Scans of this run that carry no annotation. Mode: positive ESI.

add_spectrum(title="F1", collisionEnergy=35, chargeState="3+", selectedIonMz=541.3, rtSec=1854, ms2={491.6: 12, 498.2: 4, 510.0: 8, 525.7: 7, 583.0: 2, 680.2: 7, 736.8: 100})

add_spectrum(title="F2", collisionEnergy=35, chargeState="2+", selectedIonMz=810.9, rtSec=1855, ms2={666.5: 7, 680.0: 56, 680.9: 8, 722.6: 14, 736.6: 100, 737.4: 15, 788.0: 20, 1065.4: 7, 1164.6: 17, 1165.6: 9})

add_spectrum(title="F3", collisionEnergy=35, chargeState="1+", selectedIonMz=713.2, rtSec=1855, ms2={260.1: 4, 328.2: 5, 331.1: 3, 345.2: 2, 346.2: 4, 353.0: 9, 361.1: 100})

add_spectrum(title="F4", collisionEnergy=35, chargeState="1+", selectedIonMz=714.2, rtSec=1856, ms2={260.1: 5, 328.1: 5, 329.2: 2, 331.2: 3, 345.2: 3, 346.1: 4, 353.0: 9, 354.2: 3, 361.1: 100, 362.2: 39})

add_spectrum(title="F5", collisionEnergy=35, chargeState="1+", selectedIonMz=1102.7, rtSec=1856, ms2={485.4: 21, 486.3: 20, 647.3: 31, 648.3: 20, 665.3: 100, 666.4: 60, 892.4: 13, 1044.5: 20, 1083.6: 14, 1084.7: 40})

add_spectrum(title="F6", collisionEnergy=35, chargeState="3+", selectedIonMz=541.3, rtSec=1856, ms2={491.6: 12, 498.0: 4, 509.9: 10, 525.8: 6, 583.2: 2, 680.4: 4, 736.8: 100, 737.4: 15})

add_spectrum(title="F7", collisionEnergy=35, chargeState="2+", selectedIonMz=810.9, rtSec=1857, ms2={680.1: 51, 722.6: 12, 736.6: 100, 737.5: 8, 787.9: 14, 788.6: 9, 793.1: 8, 1065.4: 9, 1164.6: 18, 1165.6: 10})

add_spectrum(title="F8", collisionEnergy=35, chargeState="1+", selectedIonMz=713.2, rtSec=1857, ms2={260.2: 4, 328.1: 5, 331.2: 4, 345.2: 3, 346.2: 3, 353.2: 9, 361.2: 100})

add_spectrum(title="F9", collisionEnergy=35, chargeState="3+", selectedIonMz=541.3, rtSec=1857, ms2={491.6: 14, 509.8: 7, 525.8: 7, 583.0: 2, 680.2: 4, 736.9: 100})

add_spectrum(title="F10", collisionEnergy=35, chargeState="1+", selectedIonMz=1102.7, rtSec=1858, ms2={485.4: 23, 486.3: 20, 607.3: 13, 647.4: 30, 648.4: 24, 665.3: 100, 666.4: 75, 1044.4: 21, 1083.6: 21, 1084.6: 33})

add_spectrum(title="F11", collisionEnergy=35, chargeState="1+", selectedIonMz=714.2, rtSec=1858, ms2={260.2: 3, 303.1: 3, 328.0: 4, 329.1: 3, 331.0: 4, 346.1: 4, 353.0: 11, 354.2: 8, 361.2: 100, 362.2: 79})

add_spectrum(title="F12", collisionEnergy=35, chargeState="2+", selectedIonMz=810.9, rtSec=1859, ms2={666.1: 15, 680.1: 57, 722.6: 11, 736.6: 100, 737.4: 9, 787.8: 10, 788.4: 13, 1065.5: 10, 1164.5: 20, 1165.6: 11})

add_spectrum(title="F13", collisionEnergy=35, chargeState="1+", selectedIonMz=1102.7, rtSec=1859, ms2={485.3: 21, 486.4: 21, 647.4: 35, 648.5: 23, 665.3: 99, 666.4: 100, 892.5: 13, 1044.4: 25, 1083.8: 14, 1084.6: 48})

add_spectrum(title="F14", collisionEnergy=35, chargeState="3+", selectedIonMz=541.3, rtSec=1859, ms2={482.3: 2, 491.5: 15, 498.0: 5, 509.8: 8, 526.0: 5, 680.4: 4, 736.8: 100})

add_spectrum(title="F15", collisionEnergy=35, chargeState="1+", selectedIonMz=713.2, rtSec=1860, ms2={260.2: 4, 328.1: 4, 331.2: 3, 346.3: 4, 353.0: 8, 361.1: 100})

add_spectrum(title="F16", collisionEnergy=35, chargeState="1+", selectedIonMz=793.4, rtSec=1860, ms2={305.2: 36, 307.3: 57, 323.1: 37, 349.3: 47, 359.2: 34, 391.2: 46, 415.3: 88, 433.3: 100, 451.2: 73, 469.2: 57})

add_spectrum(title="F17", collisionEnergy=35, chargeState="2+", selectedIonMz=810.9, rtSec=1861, ms2={666.1: 23, 679.9: 46, 680.6: 37, 722.6: 24, 736.3: 100, 737.0: 76, 788.1: 31, 1065.5: 16, 1164.6: 30, 1165.5: 17})

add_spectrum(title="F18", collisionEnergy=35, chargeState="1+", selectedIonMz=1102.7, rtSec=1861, ms2={485.3: 20, 486.3: 15, 647.3: 28, 648.4: 21, 665.3: 100, 666.3: 60, 892.4: 11, 1044.4: 18, 1083.7: 18, 1084.6: 28})

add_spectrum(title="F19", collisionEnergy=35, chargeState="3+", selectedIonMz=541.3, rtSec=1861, ms2={491.6: 15, 498.1: 3, 509.9: 9, 525.8: 7, 582.9: 2, 680.2: 5, 736.9: 100})

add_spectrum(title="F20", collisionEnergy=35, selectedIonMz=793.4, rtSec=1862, ms2={307.4: 47, 341.4: 34, 415.5: 71, 433.3: 51, 451.3: 100, 469.4: 34, 613.2: 37, 656.8: 33, 737.8: 57, 771.4: 30})

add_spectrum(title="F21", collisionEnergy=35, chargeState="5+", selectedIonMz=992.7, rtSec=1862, ms2={700.6: 65, 764.5: 68, 944.7: 65, 949.2: 51, 1048.3: 93, 1104.5: 100, 1105.2: 88, 1107.3: 81, 1273.9: 62, 1377.0: 48})

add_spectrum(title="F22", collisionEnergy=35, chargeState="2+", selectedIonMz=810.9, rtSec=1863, ms2={666.2: 25, 679.9: 53, 680.5: 41, 722.6: 22, 736.3: 100, 737.1: 100, 788.2: 28, 793.3: 14, 1164.6: 29, 1165.6: 14})

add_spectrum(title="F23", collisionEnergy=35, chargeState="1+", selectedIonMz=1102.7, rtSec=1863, ms2={485.3: 17, 486.2: 19, 647.3: 31, 648.4: 18, 665.3: 100, 666.3: 49, 1043.5: 13, 1044.6: 13, 1083.5: 18, 1084.6: 32})

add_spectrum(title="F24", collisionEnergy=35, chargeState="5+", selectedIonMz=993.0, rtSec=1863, ms2={764.4: 45, 821.0: 63, 944.6: 51, 1048.1: 58, 1104.6: 100, 1105.3: 53, 1107.3: 93, 1235.8: 57, 1274.0: 54, 1376.6: 65})

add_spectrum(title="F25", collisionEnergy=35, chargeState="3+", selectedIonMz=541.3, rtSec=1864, ms2={491.6: 11, 498.0: 3, 509.9: 9, 525.8: 7, 679.8: 2, 680.5: 3, 736.8: 100})

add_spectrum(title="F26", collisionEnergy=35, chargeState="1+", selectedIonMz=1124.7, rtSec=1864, ms2={864.6: 2, 994.6: 3, 995.6: 5, 1038.7: 3, 1065.7: 33, 1066.7: 100, 1096.7: 3, 1105.8: 10, 1106.7: 23})

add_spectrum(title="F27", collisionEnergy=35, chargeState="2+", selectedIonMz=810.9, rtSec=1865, ms2={666.1: 11, 679.8: 28, 680.5: 24, 736.6: 100, 737.5: 11, 787.9: 11, 788.6: 10, 1065.6: 7, 1164.5: 19, 1165.6: 10})

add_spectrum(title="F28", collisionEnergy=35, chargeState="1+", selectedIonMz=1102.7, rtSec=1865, ms2={485.4: 23, 486.3: 19, 647.3: 27, 648.4: 27, 665.3: 98, 666.4: 100, 892.4: 17, 1044.4: 20, 1084.0: 20, 1084.7: 41})

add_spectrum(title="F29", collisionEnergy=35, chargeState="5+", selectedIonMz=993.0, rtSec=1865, ms2={764.4: 44, 821.1: 48, 949.2: 40, 1048.3: 95, 1064.7: 37, 1104.8: 100, 1107.1: 58, 1235.9: 48, 1273.9: 62, 1376.4: 58})

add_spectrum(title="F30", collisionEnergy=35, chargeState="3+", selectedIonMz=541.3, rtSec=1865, ms2={482.3: 3, 491.6: 14, 498.0: 5, 509.8: 11, 525.9: 8, 583.1: 3, 680.2: 5, 736.8: 100, 737.5: 15})

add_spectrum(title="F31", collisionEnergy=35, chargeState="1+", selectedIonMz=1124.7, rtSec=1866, ms2={994.6: 4, 995.6: 7, 1038.6: 3, 1065.6: 57, 1066.6: 100, 1095.7: 2, 1096.8: 3, 1105.6: 12, 1106.6: 25})

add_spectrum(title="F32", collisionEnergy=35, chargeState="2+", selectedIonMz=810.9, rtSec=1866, ms2={666.0: 14, 680.1: 58, 722.4: 9, 736.5: 100, 737.6: 13, 788.1: 24, 1065.5: 7, 1164.5: 18, 1165.6: 10, 1221.6: 8})

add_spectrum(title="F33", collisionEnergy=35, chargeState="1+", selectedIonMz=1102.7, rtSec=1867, ms2={485.3: 24, 486.3: 25, 647.2: 30, 648.4: 35, 665.3: 98, 666.3: 100, 892.5: 14, 1044.5: 26, 1083.8: 17, 1084.6: 37})

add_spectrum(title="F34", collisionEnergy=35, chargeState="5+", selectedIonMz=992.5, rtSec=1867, ms2={700.5: 38, 764.4: 48, 821.2: 55, 944.7: 48, 949.2: 38, 1048.3: 74, 1104.8: 100, 1107.3: 71, 1144.6: 36, 1376.5: 52})

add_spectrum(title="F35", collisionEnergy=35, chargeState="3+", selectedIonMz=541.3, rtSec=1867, ms2={491.6: 12, 498.1: 4, 509.8: 10, 526.0: 6, 680.6: 4, 736.9: 100})

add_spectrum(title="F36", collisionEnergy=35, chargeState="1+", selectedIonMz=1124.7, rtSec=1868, ms2={994.6: 4, 995.6: 8, 1037.7: 2, 1038.6: 3, 1065.6: 65, 1066.6: 100, 1095.6: 3, 1096.7: 3, 1105.7: 14, 1106.6: 25})

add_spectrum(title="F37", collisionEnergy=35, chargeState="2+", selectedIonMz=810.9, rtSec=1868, ms2={666.1: 24, 679.9: 52, 680.5: 37, 722.7: 27, 736.4: 100, 737.0: 84, 788.1: 33, 793.5: 18, 1164.5: 27, 1165.6: 18})

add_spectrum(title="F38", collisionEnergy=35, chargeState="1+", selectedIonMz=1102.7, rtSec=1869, ms2={485.3: 20, 486.3: 16, 647.3: 30, 648.3: 23, 665.3: 100, 666.4: 59, 892.4: 12, 1044.5: 19, 1083.7: 17, 1084.7: 35})

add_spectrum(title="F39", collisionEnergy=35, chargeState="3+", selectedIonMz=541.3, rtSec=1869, ms2={491.6: 13, 498.0: 5, 509.9: 8, 526.0: 7, 583.1: 3, 680.3: 4, 736.9: 100})

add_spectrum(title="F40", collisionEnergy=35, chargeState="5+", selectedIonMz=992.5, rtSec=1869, ms2={700.6: 38, 764.5: 49, 820.9: 31, 944.8: 54, 949.2: 32, 1048.3: 77, 1064.7: 40, 1104.8: 100, 1107.2: 65, 1273.8: 36})

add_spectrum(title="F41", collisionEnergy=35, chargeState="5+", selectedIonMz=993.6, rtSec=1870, ms2={700.6: 44, 764.6: 59, 944.8: 61, 1048.4: 67, 1064.8: 45, 1104.9: 100, 1107.4: 44, 1236.2: 44, 1274.1: 42, 1376.5: 46})

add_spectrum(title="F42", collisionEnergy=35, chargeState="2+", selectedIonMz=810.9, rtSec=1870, ms2={666.1: 12, 679.9: 29, 680.5: 22, 722.7: 13, 736.6: 100, 737.4: 12, 787.9: 14, 788.7: 13, 1164.6: 15, 1165.6: 11})

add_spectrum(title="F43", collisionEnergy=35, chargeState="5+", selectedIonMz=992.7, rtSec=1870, ms2={700.5: 35, 821.0: 47, 944.8: 57, 949.2: 43, 1048.3: 73, 1104.8: 100, 1107.3: 75, 1188.9: 31, 1274.4: 34, 1376.5: 42})

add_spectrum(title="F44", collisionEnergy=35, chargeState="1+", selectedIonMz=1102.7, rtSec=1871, ms2={485.4: 18, 486.3: 21, 647.3: 28, 648.4: 27, 665.3: 100, 666.4: 77, 892.3: 14, 1044.6: 23, 1083.6: 23, 1084.7: 35})

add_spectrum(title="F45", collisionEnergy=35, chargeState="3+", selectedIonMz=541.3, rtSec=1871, ms2={491.6: 13, 498.0: 3, 509.8: 10, 525.9: 5, 583.0: 3, 680.2: 6, 736.9: 100})

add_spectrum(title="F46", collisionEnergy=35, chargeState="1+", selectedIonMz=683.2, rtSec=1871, ms2={260.1: 3, 273.1: 2, 281.2: 2, 298.1: 5, 315.1: 6, 316.1: 4, 331.1: 100, 353.0: 4})

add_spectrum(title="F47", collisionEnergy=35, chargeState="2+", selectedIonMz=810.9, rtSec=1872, ms2={666.0: 15, 680.1: 52, 722.6: 13, 736.6: 100, 737.4: 12, 788.1: 22, 1065.5: 8, 1164.5: 17, 1165.6: 10, 1221.6: 8})

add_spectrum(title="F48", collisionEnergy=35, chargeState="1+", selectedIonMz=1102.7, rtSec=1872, ms2={485.3: 25, 486.3: 20, 607.3: 12, 647.3: 30, 648.4: 28, 665.2: 100, 666.2: 83, 1044.4: 20, 1083.6: 15, 1084.6: 38})

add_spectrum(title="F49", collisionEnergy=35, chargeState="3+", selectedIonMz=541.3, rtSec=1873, ms2={491.5: 14, 498.0: 5, 509.8: 5, 525.9: 4, 680.2: 4, 736.8: 100, 737.5: 6})

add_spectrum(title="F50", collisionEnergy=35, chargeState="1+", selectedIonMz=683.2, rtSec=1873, ms2={260.2: 3, 281.2: 2, 298.1: 5, 315.1: 7, 316.1: 4, 331.1: 100, 353.1: 4})

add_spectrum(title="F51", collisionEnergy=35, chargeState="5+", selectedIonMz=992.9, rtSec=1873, ms2={700.6: 55, 764.4: 52, 934.7: 43, 944.6: 44, 949.1: 46, 1048.3: 100, 1104.6: 83, 1105.2: 60, 1107.2: 63, 1273.9: 48})

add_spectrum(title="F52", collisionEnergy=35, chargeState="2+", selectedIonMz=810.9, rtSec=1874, ms2={666.1: 18, 679.8: 41, 680.5: 43, 722.6: 18, 736.4: 100, 737.0: 73, 788.1: 29, 793.4: 15, 1164.6: 24, 1165.6: 17})

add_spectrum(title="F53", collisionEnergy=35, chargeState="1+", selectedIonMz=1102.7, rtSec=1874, ms2={485.4: 21, 486.3: 15, 607.4: 12, 647.3: 35, 648.3: 20, 665.3: 100, 666.4: 57, 1044.5: 18, 1083.6: 18, 1084.7: 36})

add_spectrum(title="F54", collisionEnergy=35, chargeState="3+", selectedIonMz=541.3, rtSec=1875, ms2={491.6: 12, 498.3: 2, 510.0: 9, 526.0: 5, 583.2: 3, 680.5: 4, 736.8: 100})

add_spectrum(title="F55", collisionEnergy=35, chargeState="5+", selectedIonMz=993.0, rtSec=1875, ms2={764.6: 62, 821.1: 43, 944.6: 46, 949.1: 44, 1048.1: 49, 1064.7: 37, 1104.8: 100, 1107.1: 55, 1273.9: 42, 1376.5: 64})

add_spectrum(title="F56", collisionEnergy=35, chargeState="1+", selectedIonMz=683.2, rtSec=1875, ms2={260.1: 4, 273.0: 2, 298.2: 5, 315.1: 8, 316.2: 4, 331.1: 100, 353.0: 5})

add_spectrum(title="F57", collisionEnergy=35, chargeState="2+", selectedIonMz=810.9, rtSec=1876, ms2={666.1: 14, 679.8: 29, 680.5: 25, 722.7: 14, 736.6: 100, 737.5: 12, 787.9: 10, 788.6: 10, 793.2: 10, 1164.6: 14})

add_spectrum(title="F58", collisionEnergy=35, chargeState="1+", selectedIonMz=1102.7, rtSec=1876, ms2={485.3: 20, 486.3: 19, 647.4: 29, 648.3: 28, 665.3: 100, 666.3: 92, 892.3: 13, 1044.4: 22, 1083.7: 13, 1084.7: 40})

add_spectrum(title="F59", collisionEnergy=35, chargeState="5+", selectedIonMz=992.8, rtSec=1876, ms2={764.5: 45, 821.1: 44, 944.7: 54, 1048.4: 100, 1104.5: 48, 1105.3: 73, 1107.6: 61, 1235.9: 51, 1273.9: 62, 1376.9: 52})

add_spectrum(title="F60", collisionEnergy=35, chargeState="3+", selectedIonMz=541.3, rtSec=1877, ms2={491.5: 10, 498.1: 4, 509.9: 11, 525.6: 5, 680.2: 6, 736.8: 100})

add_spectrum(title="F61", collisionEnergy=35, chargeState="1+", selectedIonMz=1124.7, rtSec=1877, ms2={864.5: 2, 994.5: 3, 995.7: 6, 1037.8: 2, 1038.7: 3, 1065.7: 39, 1066.6: 100, 1096.8: 3, 1105.7: 8, 1106.7: 27})

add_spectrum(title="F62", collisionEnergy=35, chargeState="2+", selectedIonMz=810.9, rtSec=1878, ms2={666.1: 20, 680.1: 85, 722.6: 20, 736.3: 100, 737.0: 94, 788.2: 33, 1065.5: 12, 1164.6: 29, 1165.6: 15, 1221.5: 11})

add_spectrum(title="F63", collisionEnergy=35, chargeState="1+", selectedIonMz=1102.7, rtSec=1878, ms2={485.3: 18, 486.3: 19, 647.3: 30, 648.3: 22, 665.3: 100, 666.3: 87, 1043.5: 12, 1044.6: 23, 1083.8: 16, 1084.8: 44})

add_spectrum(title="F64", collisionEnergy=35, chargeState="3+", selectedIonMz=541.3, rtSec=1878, ms2={491.6: 12, 498.2: 3, 509.9: 9, 525.9: 6, 680.4: 5, 736.8: 100, 737.5: 7})

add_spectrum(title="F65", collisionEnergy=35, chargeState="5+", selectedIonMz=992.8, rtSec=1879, ms2={700.6: 54, 764.5: 52, 821.1: 37, 944.6: 52, 949.3: 48, 1048.2: 100, 1104.7: 89, 1107.3: 61, 1273.7: 36, 1376.4: 60})

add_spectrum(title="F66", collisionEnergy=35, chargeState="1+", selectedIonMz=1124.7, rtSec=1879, ms2={863.4: 2, 994.7: 6, 995.7: 6, 1037.6: 3, 1038.7: 3, 1065.6: 74, 1066.6: 100, 1096.6: 3, 1105.6: 16, 1106.7: 23})

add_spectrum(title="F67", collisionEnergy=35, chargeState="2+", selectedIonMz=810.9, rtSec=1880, ms2={666.1: 22, 679.8: 48, 680.5: 47, 722.7: 25, 736.4: 100, 737.1: 79, 788.1: 31, 793.2: 16, 1164.6: 30, 1165.6: 17})

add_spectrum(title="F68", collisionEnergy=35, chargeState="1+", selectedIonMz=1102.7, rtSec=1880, ms2={485.3: 23, 486.3: 21, 647.4: 30, 648.4: 19, 665.3: 100, 666.3: 68, 1043.4: 12, 1044.7: 17, 1083.8: 24, 1084.7: 33})

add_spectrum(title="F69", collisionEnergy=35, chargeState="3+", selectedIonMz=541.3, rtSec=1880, ms2={491.6: 17, 509.8: 9, 525.9: 8, 680.3: 6, 736.4: 29, 737.1: 100})

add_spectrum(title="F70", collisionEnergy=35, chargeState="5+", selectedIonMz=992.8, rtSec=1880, ms2={700.4: 27, 764.7: 38, 944.6: 43, 1048.4: 66, 1104.7: 100, 1107.2: 48, 1235.7: 31, 1274.3: 30, 1376.1: 31, 1376.9: 33})

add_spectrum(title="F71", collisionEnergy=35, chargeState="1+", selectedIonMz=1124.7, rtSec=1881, ms2={994.5: 3, 995.7: 8, 1037.7: 2, 1038.7: 4, 1065.7: 54, 1066.7: 100, 1096.7: 4, 1105.7: 10, 1106.7: 27})

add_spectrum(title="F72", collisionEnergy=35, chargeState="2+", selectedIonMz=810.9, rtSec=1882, ms2={666.1: 15, 680.0: 53, 722.7: 12, 736.6: 100, 737.4: 12, 788.1: 16, 793.2: 8, 1065.5: 9, 1164.6: 18, 1165.6: 9})

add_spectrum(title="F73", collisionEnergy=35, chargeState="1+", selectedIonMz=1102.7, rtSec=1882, ms2={485.3: 19, 486.4: 22, 647.3: 32, 648.4: 20, 665.3: 100, 666.3: 69, 1043.4: 15, 1044.5: 19, 1083.5: 15, 1084.7: 32})

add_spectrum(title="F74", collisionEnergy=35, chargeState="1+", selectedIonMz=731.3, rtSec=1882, ms2={576.3: 10, 608.2: 19, 613.3: 4, 645.3: 2, 655.3: 6, 681.3: 4, 699.2: 100})

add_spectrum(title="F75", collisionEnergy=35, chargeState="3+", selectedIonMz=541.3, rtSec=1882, ms2={491.5: 12, 498.1: 5, 509.9: 10, 525.8: 6, 583.2: 2, 680.3: 7, 736.8: 100, 737.5: 11})

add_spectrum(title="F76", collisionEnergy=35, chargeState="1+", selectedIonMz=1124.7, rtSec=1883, ms2={994.9: 3, 995.7: 7, 1038.8: 3, 1065.7: 21, 1066.7: 100, 1067.6: 2, 1096.7: 3, 1105.9: 6, 1106.7: 26})

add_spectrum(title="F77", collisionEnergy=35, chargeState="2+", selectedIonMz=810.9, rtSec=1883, ms2={666.1: 14, 680.1: 52, 722.6: 11, 736.6: 100, 737.4: 11, 788.1: 25, 793.2: 8, 1164.6: 16, 1165.5: 10, 1221.6: 8})

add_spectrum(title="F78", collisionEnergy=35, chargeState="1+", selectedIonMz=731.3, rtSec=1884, ms2={576.3: 9, 608.2: 17, 613.3: 4, 655.2: 7, 681.2: 4, 699.1: 100})

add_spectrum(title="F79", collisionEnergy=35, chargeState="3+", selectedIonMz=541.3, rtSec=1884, ms2={491.7: 12, 498.0: 3, 509.9: 10, 525.9: 5, 680.2: 6, 736.9: 100})

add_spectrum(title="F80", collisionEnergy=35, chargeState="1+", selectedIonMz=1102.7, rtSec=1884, ms2={485.3: 27, 486.3: 20, 647.4: 38, 648.5: 25, 665.3: 100, 666.4: 87, 892.5: 12, 1044.4: 22, 1083.6: 20, 1084.6: 36})

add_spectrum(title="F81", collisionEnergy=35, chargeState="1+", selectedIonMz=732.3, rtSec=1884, ms2={577.2: 6, 608.2: 2, 609.3: 9, 614.2: 3, 656.4: 4, 682.2: 4, 700.2: 100})

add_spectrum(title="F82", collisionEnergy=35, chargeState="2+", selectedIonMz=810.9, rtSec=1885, ms2={666.2: 18, 680.1: 78, 722.7: 19, 736.3: 100, 737.1: 84, 788.1: 25, 793.2: 16, 1065.5: 13, 1164.5: 31, 1165.5: 17})

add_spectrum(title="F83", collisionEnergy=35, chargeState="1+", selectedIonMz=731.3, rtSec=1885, ms2={576.2: 9, 608.2: 15, 613.2: 4, 655.3: 6, 681.2: 4, 699.2: 100})

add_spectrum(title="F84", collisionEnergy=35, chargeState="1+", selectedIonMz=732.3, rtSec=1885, ms2={576.2: 2, 577.2: 7, 608.3: 3, 609.2: 13, 614.3: 3, 656.3: 5, 682.4: 4, 699.7: 13, 700.3: 100})

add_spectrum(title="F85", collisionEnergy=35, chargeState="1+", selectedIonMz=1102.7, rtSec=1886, ms2={485.3: 21, 486.3: 19, 647.3: 24, 648.3: 25, 665.3: 100, 666.3: 78, 892.4: 11, 1044.5: 27, 1083.7: 16, 1084.6: 35})

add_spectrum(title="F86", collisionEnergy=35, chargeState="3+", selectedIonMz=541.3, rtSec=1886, ms2={491.6: 12, 498.1: 3, 509.9: 10, 526.0: 3, 680.2: 5, 736.9: 100})

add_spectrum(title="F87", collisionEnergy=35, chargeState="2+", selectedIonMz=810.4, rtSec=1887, ms2={666.6: 7, 680.1: 46, 722.7: 14, 736.6: 100, 737.5: 11, 788.1: 17, 1065.4: 7, 1164.5: 16, 1165.6: 11, 1221.6: 8})

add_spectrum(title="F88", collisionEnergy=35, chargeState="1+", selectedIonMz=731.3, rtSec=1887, ms2={576.3: 11, 608.2: 15, 613.2: 4, 645.2: 2, 655.2: 5, 681.3: 4, 699.2: 100})

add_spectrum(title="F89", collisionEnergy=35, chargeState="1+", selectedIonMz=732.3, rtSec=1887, ms2={576.3: 3, 577.2: 7, 596.4: 2, 608.3: 4, 609.3: 10, 614.4: 3, 656.4: 5, 682.4: 4, 700.2: 100})

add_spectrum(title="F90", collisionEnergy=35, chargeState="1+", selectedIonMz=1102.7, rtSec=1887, ms2={485.3: 24, 486.3: 16, 647.3: 32, 648.4: 26, 665.3: 84, 666.3: 100, 892.4: 15, 1043.5: 10, 1044.6: 21, 1084.6: 39})

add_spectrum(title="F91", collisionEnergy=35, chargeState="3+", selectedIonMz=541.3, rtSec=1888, ms2={482.3: 2, 491.7: 11, 498.0: 5, 509.8: 13, 526.0: 7, 680.2: 4, 736.7: 100, 737.4: 15})

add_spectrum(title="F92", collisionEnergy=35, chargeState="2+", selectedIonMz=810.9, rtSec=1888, ms2={666.1: 21, 679.9: 51, 680.5: 46, 722.4: 17, 736.3: 100, 737.0: 100, 788.1: 37, 793.3: 15, 1164.5: 32, 1165.5: 20})

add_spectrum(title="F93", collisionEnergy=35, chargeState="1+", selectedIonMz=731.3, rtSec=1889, ms2={576.2: 10, 595.3: 2, 608.2: 15, 613.3: 4, 645.3: 2, 655.2: 4, 681.2: 4, 699.2: 100})

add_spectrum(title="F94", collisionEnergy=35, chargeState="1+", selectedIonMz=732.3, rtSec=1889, ms2={576.2: 3, 577.3: 6, 609.2: 11, 614.3: 3, 656.2: 5, 682.3: 4, 700.2: 100})

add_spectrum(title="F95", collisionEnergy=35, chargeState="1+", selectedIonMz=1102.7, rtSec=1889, ms2={485.4: 18, 486.3: 18, 647.3: 22, 648.3: 30, 665.3: 85, 666.4: 100, 892.4: 9, 1044.4: 21, 1083.8: 8, 1084.7: 34})

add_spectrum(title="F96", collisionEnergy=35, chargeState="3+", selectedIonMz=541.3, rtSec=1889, ms2={491.5: 11, 498.1: 4, 510.0: 8, 526.0: 5, 583.0: 2, 680.5: 3, 736.8: 100, 737.5: 7})

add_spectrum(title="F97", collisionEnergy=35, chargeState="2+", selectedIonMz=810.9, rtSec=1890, ms2={666.0: 14, 679.8: 23, 680.5: 29, 722.7: 12, 736.6: 100, 737.5: 14, 787.9: 12, 788.5: 10, 1164.5: 20, 1165.6: 10})

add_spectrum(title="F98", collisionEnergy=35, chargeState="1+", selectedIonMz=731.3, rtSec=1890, ms2={576.2: 10, 608.2: 14, 613.2: 4, 655.3: 5, 681.2: 4, 699.2: 100})

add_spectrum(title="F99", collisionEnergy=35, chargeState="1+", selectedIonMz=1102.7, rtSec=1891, ms2={485.4: 19, 486.4: 14, 647.4: 25, 648.3: 23, 665.3: 100, 666.3: 81, 892.4: 13, 1043.8: 11, 1044.6: 15, 1084.6: 42})

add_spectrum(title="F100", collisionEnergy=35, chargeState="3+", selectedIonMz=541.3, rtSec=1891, ms2={491.6: 15, 497.8: 3, 509.9: 10, 525.8: 4, 626.2: 2, 680.4: 4, 736.9: 100, 737.5: 10})

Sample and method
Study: Comparison of leaf metabolites among spinach varieties 2
